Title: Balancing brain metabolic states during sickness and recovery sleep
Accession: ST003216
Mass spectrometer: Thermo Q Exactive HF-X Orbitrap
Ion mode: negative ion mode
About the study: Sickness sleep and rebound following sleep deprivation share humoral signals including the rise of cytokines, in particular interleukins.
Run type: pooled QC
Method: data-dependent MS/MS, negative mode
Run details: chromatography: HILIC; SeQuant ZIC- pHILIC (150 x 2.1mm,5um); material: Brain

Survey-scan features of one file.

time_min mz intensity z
14.98 129.092 2.9e6 -
14.99 94.980 5.5e6 -
14.99 174.975 1.0e6 -
15.01 174.961 9.3e5 -
15.02 91.022 6.3e6 -
15.02 78.959 4.0e6 -
15.02 93.001 1.0e6 -
15.03 73.029 2.8e6 -
15.03 166.993 1.7e6 -
15.05 93.034 5.1e6 -
15.05 121.029 4.6e6 -
15.05 219.175 3.8e6 -
15.05 89.024 3.0e6 -
15.05 96.969 2.3e6 -
15.05 174.938 1.0e6 -
15.06 138.019 4.5e6 -
15.06 112.051 2.7e6 -
15.08 91.022 6.2e6 -
15.08 174.976 7.8e5 -
15.11 116.928 7.0e6 -
15.11 157.123 5.0e6 -
15.11 89.024 2.7e6 -
15.15 112.051 2.6e6 -
15.15 166.994 1.8e6 -
15.16 143.108 3.9e6 -
15.18 96.969 2.2e6 -
15.20 255.233 6.9e6 1
15.20 253.217 3.6e6 -
15.20 283.264 3.1e6 1
15.20 125.035 2.9e6 -
15.20 109.041 2.8e6 -
15.20 281.248 2.4e6 -
15.20 241.217 2.1e6 1
15.20 227.201 2.1e6 1
15.20 137.035 1.8e6 -
15.20 110.036 1.1e6 -
15.20 131.035 1.1e6 -
15.20 279.233 9.7e5 -
15.20 269.248 9.6e5 -
15.20 88.040 8.2e5 -
15.22 127.051 5.6e6 -
15.22 113.035 3.3e6 -
15.22 112.051 3.1e6 -
15.22 96.009 3.0e6 -
15.22 98.025 2.1e6 -
15.22 156.041 1.4e6 -
15.22 185.072 1.2e6 -
15.22 111.020 1.1e6 -
15.22 223.109 1.0e6 -
15.22 123.056 1.0e6 -
15.22 151.088 8.5e5 -
15.22 242.093 8.2e5 -
15.22 167.046 8.1e5 -
15.22 123.020 6.9e5 -
15.22 166.062 6.4e5 -
15.22 181.062 6.0e5 -
15.22 238.083 5.8e5 -
15.22 112.040 5.5e5 -
15.22 222.125 5.4e5 -
15.23 78.959 3.7e6 -
15.26 116.928 7.1e6 -
15.26 96.969 2.7e6 -
15.26 84.009 2.5e6 -
15.26 99.020 2.4e6 -
15.28 121.029 5.1e6 -
15.28 127.051 2.2e6 -
15.28 113.024 1.7e6 -
15.28 75.009 1.3e6 -
15.28 101.024 1.1e6 -
15.28 141.019 8.4e5 -
15.28 97.029 7.3e5 -
15.28 125.024 6.9e5 -
15.28 105.056 6.8e5 -
15.28 129.019 6.7e5 -
15.28 161.045 6.0e5 -
15.28 143.035 5.5e5 -
15.29 85.029 1.9e6 -
15.29 123.009 9.6e5 -
15.29 111.009 8.9e5 -
15.29 131.035 7.3e5 -
15.29 133.087 6.8e5 -
15.30 87.045 4.1e6 -
15.30 115.040 1.5e6 1
15.32 73.029 3.3e6 1
15.32 129.092 2.8e6 -
15.33 91.022 6.3e6 -
15.33 219.175 3.8e6 -
15.33 174.976 7.7e5 -
15.35 138.019 4.2e6 -
15.35 151.040 1.1e6 1
15.37 157.123 5.1e6 -
15.39 78.959 3.8e6 -
15.39 196.938 1.4e6 -
15.45 116.928 7.1e6 -
15.46 138.019 4.3e6 -
15.46 143.107 4.1e6 -
15.46 166.993 1.7e6 -
15.46 134.047 1.5e6 -
15.46 174.939 8.6e5 -
15.47 112.051 2.8e6 -
